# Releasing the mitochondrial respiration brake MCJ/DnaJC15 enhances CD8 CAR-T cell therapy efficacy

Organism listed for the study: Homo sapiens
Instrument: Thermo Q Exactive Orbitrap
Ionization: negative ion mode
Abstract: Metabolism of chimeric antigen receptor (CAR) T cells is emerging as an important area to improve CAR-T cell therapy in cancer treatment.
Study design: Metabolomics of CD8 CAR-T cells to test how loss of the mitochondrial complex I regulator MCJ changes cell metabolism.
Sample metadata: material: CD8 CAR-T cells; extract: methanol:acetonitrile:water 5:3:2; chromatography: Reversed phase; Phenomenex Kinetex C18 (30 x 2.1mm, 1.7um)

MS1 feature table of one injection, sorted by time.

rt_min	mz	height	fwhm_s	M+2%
0.06	637.141	2.1e3	9	-
0.06	178.050	1.5e3	4	-
0.06	92.973	1.3e3	5	-
0.06	198.917	1.2e3	5	-
0.07	159.884	1.8e3	9	-
0.07	119.946	1.4e3	8	-
0.08	144.029	1.6e3	8	-
0.08	168.988	1.5e3	4	-
0.08	83.032	1.4e3	4	-
0.09	107.035	1.7e3	7	-
0.09	71.049	1.5e3	3	-
0.10	162.930	1.4e3	4	-
0.11	186.887	1.5e3	5	-
0.11	152.045	1.5e3	9	-
0.11	131.943	1.2e3	6	-
0.12	180.066	1.7e3	8	-
0.12	218.006	1.2e3	5	-
0.12	123.044	1.1e3	3	-
0.12	234.865	9.8e2	6	-
0.12	191.947	2.0e3	9	-
0.12	172.889	1.7e3	7	-
0.12	117.924	1.5e3	7	-
0.12	158.045	1.3e3	6	-
0.12	170.915	1.2e3	4	-
0.13	144.897	1.4e3	4	-
0.13	84.019	1.3e3	3	-
0.13	211.919	1.2e3	4	-
0.13	317.977	1.2e3	4	-
0.13	148.051	1.1e3	5	-
0.13	178.071	1.0e3	5	-
0.14	117.931	1.3e3	7	-
0.15	75.008	1.7e3	6	-
0.15	130.058	1.5e3	5	-
0.15	116.042	1.5e3	7	-
0.15	84.044	1.2e3	4	-
0.15	192.066	1.1e3	5	-
0.16	106.917	2.3e3	6	-
0.16	158.126	1.9e3	4	-
0.16	155.107	1.4e3	9	-
0.16	192.993	1.4e3	3	-
